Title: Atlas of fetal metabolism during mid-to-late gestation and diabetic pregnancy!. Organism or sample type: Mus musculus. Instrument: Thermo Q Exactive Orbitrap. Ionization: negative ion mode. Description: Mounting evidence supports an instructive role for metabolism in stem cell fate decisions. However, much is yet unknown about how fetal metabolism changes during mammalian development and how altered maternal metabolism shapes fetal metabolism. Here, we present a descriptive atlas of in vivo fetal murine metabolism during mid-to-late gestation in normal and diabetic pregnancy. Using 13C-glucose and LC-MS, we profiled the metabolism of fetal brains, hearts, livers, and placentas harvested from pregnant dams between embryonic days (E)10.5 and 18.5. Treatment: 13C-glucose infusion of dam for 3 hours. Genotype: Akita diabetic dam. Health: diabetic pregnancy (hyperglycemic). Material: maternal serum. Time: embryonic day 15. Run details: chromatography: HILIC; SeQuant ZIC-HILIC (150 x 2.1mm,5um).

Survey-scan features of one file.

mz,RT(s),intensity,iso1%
338.853,632,6.8e4,-
217.907,632,5.5e4,-
80.964,632,5.0e4,-
623.930,632,4.3e4,-
368.007,632,3.5e4,-
93.033,632,3.4e4,-
352.869,632,3.0e4,-
472.778,632,3.0e4,-
236.892,632,2.3e4,-
213.077,632,2.0e4,-
458.801,632,1.9e4,-
193.106,632,1.6e4,-
645.912,632,1.5e4,-
118.940,636,4.2e5,-
258.990,636,3.5e5,11
194.935,636,2.4e5,-
182.935,636,1.3e5,-
183.029,636,1.1e5,-
182.987,636,1.1e5,-
172.983,636,9.5e4,-
134.914,636,4.6e4,-
184.931,636,4.4e4,-
113.012,636,3.8e4,-
488.952,636,3.5e4,-
129.001,636,3.3e4,-
94.969,636,2.4e4,-
107.049,636,1.6e4,-
176.018,639,2.9e5,16
131.024,639,1.9e5,-
128.070,639,3.1e4,-
95.004,639,1.8e4,-
232.975,639,1.7e4,-
261.148,639,1.5e4,-
310.968,642,5.9e5,19
85.028,642,3.7e5,-
173.031,642,6.9e4,-
94.991,642,4.4e4,-
185.025,642,3.3e4,-
141.090,642,1.4e4,-
191.002,646,2.7e5,23
192.090,646,2.3e5,-
372.969,646,2.3e5,27
192.012,646,2.1e5,-
190.996,646,1.5e5,-
191.042,646,1.4e5,-
330.951,646,7.9e4,-
371.972,646,5.8e4,-
86.031,646,5.7e4,-
129.054,646,5.6e4,-
505.090,646,4.3e4,-
389.059,646,3.7e4,-
184.951,646,3.7e4,-
105.054,646,3.5e4,-
87.034,646,2.1e4,-
180.065,646,2.1e4,-
135.943,646,2.1e4,-
102.026,646,1.6e4,-
294.992,649,5.9e5,19
113.014,649,3.2e5,-
619.034,649,2.8e5,52
264.951,649,2.7e5,9
217.014,649,2.7e5,22
192.049,649,2.7e5,-
421.000,649,2.5e5,40
406.990,649,2.2e5,33
192.028,649,1.8e5,-
147.028,649,1.5e5,-
425.001,649,1.4e5,33
114.017,649,1.4e5,-
402.105,649,1.1e5,30
95.005,649,1.0e5,-
162.956,649,7.3e4,-
616.113,649,6.6e4,-
526.948,649,6.6e4,-
502.977,649,6.4e4,-
216.019,649,6.1e4,-
130.997,649,6.1e4,-
717.010,649,5.8e4,-
154.997,649,5.6e4,-
128.010,649,5.6e4,-
635.008,649,5.5e4,66
267.961,649,5.2e4,-
374.958,649,5.0e4,-
312.941,649,5.0e4,-
192.040,649,4.8e4,-
288.995,649,4.4e4,-
146.023,649,4.0e4,-
185.027,649,3.9e4,-
483.107,649,3.8e4,-
506.012,649,3.8e4,-
184.893,649,3.8e4,-
284.266,649,3.5e4,-
619.989,649,3.3e4,-
450.946,649,3.2e4,-
296.981,649,3.1e4,-
478.958,649,2.8e4,-
834.045,649,2.8e4,-
383.045,649,2.8e4,-
504.982,649,2.2e4,-
141.017,649,1.8e4,-
99.006,649,1.5e4,-
190.983,652,5.4e5,21
191.085,652,2.7e5,-
503.003,652,2.2e5,47
293.996,652,1.5e5,13
524.985,652,1.1e5,42
407.003,652,1.1e5,36
175.023,652,1.1e5,-
101.023,652,9.0e4,-
182.929,652,5.7e4,-
250.985,652,4.8e4,-
500.082,652,4.5e4,-
182.996,652,4.3e4,-
111.020,652,4.2e4,-
182.974,652,3.8e4,-
232.987,652,3.4e4,-
600.979,652,3.4e4,-
338.987,652,3.3e4,-
738.991,652,3.1e4,-
220.146,652,2.6e4,-
114.956,652,2.5e4,-
122.023,652,2.3e4,-
110.023,652,2.1e4,-
298.002,652,2.0e4,-
151.038,652,1.9e4,-
540.958,652,1.9e4,-
126.054,652,1.6e4,-
191.038,655,2.0e5,-
427.008,655,1.7e5,41
189.123,655,1.2e5,-
408.954,655,8.7e4,17
130.086,655,6.1e4,-
112.959,655,5.6e4,-
429.014,655,5.1e4,-
622.960,655,3.5e4,-
442.982,655,2.9e4,-
131.033,655,2.9e4,-
641.016,655,2.5e4,-
310.977,658,2.8e5,17
234.982,658,1.9e5,21
189.123,658,9.4e4,-
228.974,658,8.2e4,-
169.010,658,4.9e4,-
250.956,658,3.8e4,-
448.990,658,2.5e4,43
347.066,658,2.2e4,-
182.948,658,2.1e4,-
131.081,662,4.4e5,8
101.059,662,4.0e5,-
332.959,662,1.1e5,19
171.073,662,7.0e4,-
424.088,662,3.6e4,-
246.990,662,3.0e4,-
430.936,662,2.8e4,-
161.092,662,2.1e4,-
370.943,662,1.8e4,-
230.985,662,1.7e4,-
411.041,662,1.4e4,-
251.040,665,1.3e5,-
313.064,665,4.4e4,-
273.022,665,4.0e4,-
184.951,665,2.9e4,-
254.912,665,2.2e4,-
370.998,665,2.1e4,-
286.933,665,2.1e4,-
314.904,665,1.6e4,-
277.038,665,1.6e4,-
313.014,665,1.5e4,-
182.990,668,1.1e5,-
274.975,668,3.9e4,-
117.018,672,6.6e4,-
354.941,672,2.5e4,-
184.968,672,2.0e4,-
187.119,679,4.2e4,-
521.980,679,2.2e4,-
118.940,679,1.9e4,-
182.942,679,1.6e4,-
94.991,682,7.1e4,-
386.032,682,2.8e4,-
261.006,682,2.6e4,-
399.030,682,1.4e4,-
159.112,686,1.6e5,7
279.071,686,1.0e5,-
199.105,686,6.4e4,-
243.095,686,4.1e4,-
301.053,686,3.5e4,-
265.077,686,3.1e4,-
305.069,686,2.0e4,-
341.045,686,1.5e4,-
240.869,689,5.1e4,-
162.892,689,4.7e4,-
160.891,689,3.0e4,-
156.893,689,2.7e4,-
242.871,689,2.4e4,-
239.870,689,2.1e4,-
158.891,689,1.8e4,-
161.892,689,1.7e4,-
196.927,693,5.5e4,-
238.869,693,4.1e4,-
234.871,693,3.6e4,-
237.870,693,3.3e4,-
159.892,693,2.9e4,-
236.869,693,2.2e4,-
214.938,693,2.1e4,-
164.894,693,1.8e4,-
276.894,693,1.7e4,-
248.022,697,1.0e5,13
184.966,697,9.5e4,-
140.976,697,8.0e4,-
134.971,697,3.0e4,-
204.032,697,2.5e4,-
190.950,697,2.2e4,-
467.955,697,1.5e4,-
167.942,697,1.5e4,-
138.940,700,4.7e4,-
182.930,700,4.6e4,-
182.945,700,3.7e4,-
180.951,700,3.2e4,-
236.920,700,2.6e4,-
290.028,700,2.3e4,-
220.898,700,1.9e4,-
307.994,700,1.8e4,-
194.951,700,1.6e4,-
118.950,704,1.3e5,-
158.942,704,1.3e5,-
182.898,704,9.9e4,-
224.914,704,8.5e4,-
228.930,704,6.6e4,-
206.948,704,5.0e4,-
174.916,704,2.9e4,-
264.907,704,2.8e4,-
314.885,704,2.7e4,-
260.891,704,2.7e4,-
238.909,704,2.5e4,-
244.904,704,2.5e4,-
240.888,704,2.2e4,-
294.903,704,2.0e4,-
312.010,704,2.0e4,-
272.018,704,1.9e4,-
134.924,704,1.7e4,-
94.955,704,1.6e4,-
258.902,704,1.5e4,-
122.966,707,2.4e5,-
188.938,707,1.4e5,-
182.955,707,9.8e4,-
206.045,707,8.6e4,-
136.960,707,7.3e4,-
250.035,707,7.3e4,-
204.912,707,6.6e4,-
250.946,707,5.3e4,-
328.923,707,4.6e4,16
320.894,707,4.2e4,-
286.012,707,3.9e4,-
254.918,707,2.9e4,-
194.939,707,2.7e4,-
280.901,707,2.2e4,-
300.901,707,2.0e4,-
360.867,707,1.7e4,-
408.889,707,1.5e4,-
378.878,707,1.5e4,-
219.939,707,1.4e4,-
231.991,710,1.7e5,8
298.912,710,9.1e4,17
166.956,710,5.7e4,-
323.144,710,4.4e4,-
394.076,710,3.5e4,-
260.928,710,1.8e4,-
297.916,710,1.7e4,-
135.055,714,2.9e4,-
357.025,714,2.9e4,-
202.050,714,1.8e4,-
153.065,718,1.1e5,-
291.054,718,8.3e4,-
287.038,718,7.7e4,-
230.075,718,2.4e4,-
307.028,718,2.1e4,-
381.087,718,1.9e4,-
350.086,718,1.5e4,-
246.990,721,1.2e5,-
455.125,721,3.1e4,-
252.923,721,2.8e4,-
190.992,721,2.7e4,-
198.916,721,2.4e4,-
196.893,721,2.0e4,-
359.106,721,1.9e4,-
319.062,724,5.0e5,-
145.049,724,3.4e5,6
145.090,724,2.3e5,-
174.945,724,1.2e5,-
145.088,724,9.8e4,-
183.027,724,9.7e4,-
385.014,724,7.4e4,-
115.919,724,6.0e4,-
145.085,724,5.9e4,-
601.229,724,5.4e4,-
245.022,724,4.7e4,-
191.046,724,4.7e4,-
165.063,724,4.5e4,-
293.175,724,4.2e4,-
191.087,724,4.2e4,-
476.143,724,4.0e4,-
114.932,724,3.7e4,-
369.150,724,3.3e4,-
171.065,724,3.1e4,-
545.247,724,2.8e4,-
574.068,724,2.8e4,-
524.271,724,2.5e4,-
587.234,724,2.5e4,-
428.994,724,2.4e4,-
504.984,724,2.3e4,-
381.201,724,2.2e4,-
185.080,724,2.1e4,-
200.002,724,1.9e4,-
170.081,724,1.9e4,-
336.886,724,1.9e4,-
329.037,724,1.8e4,-
617.203,724,1.7e4,-
100.932,724,1.7e4,-
397.039,724,1.7e4,-
141.065,724,1.6e4,-
158.081,724,1.5e4,-
335.045,724,1.4e4,-
237.123,728,4.2e5,13
291.203,728,4.2e5,12
229.079,728,4.1e5,7
169.097,728,3.6e5,10
353.177,728,3.0e5,14
433.143,728,2.8e5,12
243.074,728,2.6e5,7
146.094,728,2.5e5,-
481.271,728,2.0e5,16
241.085,728,1.9e5,-
345.058,728,1.4e5,-
329.158,728,1.3e5,12
397.166,728,1.2e5,17
216.927,728,1.1e5,-
356.184,728,1.1e5,16
182.987,728,1.0e5,-
308.056,728,1.0e5,-
419.148,728,1.0e5,17
117.927,728,9.2e4,-
334.140,728,9.2e4,-
423.035,728,9.1e4,-
281.030,728,8.9e4,-
306.075,728,8.1e4,-
351.181,728,8.1e4,-
154.060,728,7.9e4,-
479.275,728,7.9e4,-
521.263,728,7.4e4,-
170.995,728,6.7e4,-
245.053,728,6.4e4,-
449.116,728,5.8e4,-
199.068,728,5.3e4,-
447.006,728,5.3e4,-
343.033,728,5.2e4,-
327.048,728,5.1e4,-
591.122,728,5.1e4,-
195.904,728,5.1e4,-
413.139,728,5.0e4,-
285.092,728,5.0e4,-
325.160,728,4.8e4,-
96.007,728,4.2e4,-
176.934,728,4.1e4,-
497.245,728,3.9e4,-
425.023,728,3.9e4,-
201.063,728,3.8e4,-
143.081,728,3.4e4,-
191.027,728,3.3e4,-
435.122,728,3.3e4,-
349.029,728,3.3e4,-
513.144,728,3.0e4,-
524.983,728,3.0e4,-
285.015,728,3.0e4,-
344.062,728,2.9e4,-
270.007,728,2.8e4,-
118.925,728,2.7e4,-
338.885,728,2.6e4,-
173.091,728,2.4e4,-
553.100,728,2.3e4,-
195.050,728,2.3e4,-
188.092,728,2.2e4,-
203.055,728,2.2e4,-
422.039,728,2.1e4,-
429.158,728,2.0e4,-
644.230,728,2.0e4,-
251.961,728,1.9e4,-
156.065,728,1.9e4,-
293.078,728,1.9e4,-
546.252,728,1.8e4,-
316.888,728,1.8e4,-
159.065,728,1.6e4,-
201.032,728,1.6e4,-
371.054,728,1.6e4,-
307.073,728,1.5e4,-
184.060,728,1.5e4,-
475.133,728,1.5e4,-
535.126,728,1.5e4,-
358.885,728,1.5e4,-
194.904,731,3.1e5,-
145.104,731,7.3e4,-
